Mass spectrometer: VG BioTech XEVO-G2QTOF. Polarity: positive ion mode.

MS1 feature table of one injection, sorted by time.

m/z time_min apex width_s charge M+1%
1217.335 5.93 5.9e2 1 - -
661.403 5.93 6.7e2 1 - -
747.147 5.94 5.0e2 3 - -
163.043 5.94 4.7e2 1 - -
927.457 5.94 7.3e2 1 - -
625.374 5.94 6.2e2 2 - -
891.420 5.94 4.1e2 2 - -
662.396 5.94 3.9e2 1 - -
650.206 5.94 8.9e2 1 - -
485.206 5.95 7.3e2 1 - -
1119.333 5.95 4.9e2 1 1 43
891.437 5.95 9.8e2 3 - -
661.395 5.95 7.1e2 2 - -
891.455 5.95 6.4e2 2 - -
564.195 5.95 8.9e2 1 1 51
163.040 5.95 5.2e2 3 - -
512.196 5.96 7.0e2 1 - -
927.474 5.96 4.3e2 2 - -
644.381 5.96 5.1e2 1 - -
529.195 5.97 4.5e2 1 - -
512.202 5.97 5.3e2 1 - -
297.222 5.97 4.0e2 0 - -
643.377 5.98 3.8e2 1 - -
611.164 5.98 7.7e2 1 - -
509.186 5.98 6.6e2 1 - -
545.182 5.99 3.9e2 2 - -
565.201 5.99 4.6e2 4 - -
611.175 6.00 6.0e2 1 - -
545.237 6.00 4.1e2 1 - -
570.243 6.01 4.1e2 2 - -
573.257 6.01 4.1e2 1 1 29
567.143 6.01 3.9e2 1 - -
610.176 6.02 9.2e2 1 - -
493.172 6.02 5.3e2 0 - -
611.260 6.02 3.8e2 1 - -
1017.350 6.02 7.2e2 2 - -
158.962 6.02 8.7e2 5 - -
550.206 6.02 6.0e2 3 - -
110.020 6.02 4.0e2 1 - -
573.246 6.02 4.8e2 1 - -
566.162 6.02 4.3e2 1 - -
1018.344 6.03 4.6e2 2 1 33
526.216 6.03 6.4e2 0 - -
570.235 6.03 7.6e2 1 - -
324.084 6.03 5.0e2 1 - -
1071.400 6.03 5.9e2 1 - -
611.263 6.03 4.3e2 1 - -
1017.370 6.03 6.1e2 1 1 46
567.151 6.03 4.5e2 1 - -
526.208 6.04 6.6e2 2 - -
1091.331 6.04 5.7e2 2 - -
1071.411 6.04 6.4e2 1 - -
1091.352 6.04 4.7e2 1 - -
566.154 6.04 7.2e2 2 - -
609.153 6.05 1.1e3 1 - -
570.231 6.05 4.6e2 1 - -
303.569 6.05 6.0e2 1 - -
566.143 6.05 5.1e2 1 - -
564.202 6.06 3.8e2 1 - -
211.134 6.06 7.2e2 3 - -
573.246 6.06 3.9e2 1 1 16
110.021 6.07 5.2e2 4 - -
563.201 6.08 4.7e2 1 - -
609.174 6.09 6.3e2 1 - -
623.209 6.10 9.8e2 1 - -
544.208 6.10 4.4e2 1 - -
128.951 6.11 4.6e2 1 - -
544.219 6.11 5.7e2 1 - -
163.040 6.12 4.6e2 4 - -
130.967 6.12 3.8e2 2 - -
158.005 6.12 6.0e2 1 - -
609.174 6.13 5.5e2 2 - -
158.003 6.14 5.5e2 9 - -
110.020 6.15 4.4e2 5 - -
497.223 6.15 4.5e2 1 - -
171.147 6.16 4.7e2 0 - -
560.290 6.16 3.8e2 2 - -
169.976 6.16 3.8e2 1 - -
515.232 6.17 4.9e2 2 - -
497.218 6.17 5.4e2 2 - -
467.249 6.19 5.0e2 1 - -
158.962 6.19 9.5e2 8 - -
465.229 6.19 6.6e2 1 - -
532.267 6.19 3.9e2 1 - -
226.181 6.19 9.5e2 2 - -
467.241 6.20 9.2e2 1 - -
546.228 6.20 5.6e2 1 - -
609.170 6.20 3.8e2 2 1 44
465.222 6.21 4.8e2 1 1 43
494.183 6.21 4.1e2 0 - -
546.239 6.21 4.8e2 2 1 46
163.039 6.21 3.9e2 5 - -
546.226 6.21 7.0e2 2 - -
493.188 6.22 8.5e2 3 1 22
541.210 6.23 5.7e2 4 - -
639.174 6.23 5.3e2 4 1 51
675.242 6.24 4.7e2 3 1 59
674.249 6.26 4.4e2 2 - -
511.191 6.26 4.5e2 1 - -
110.018 6.27 5.7e2 2 - -
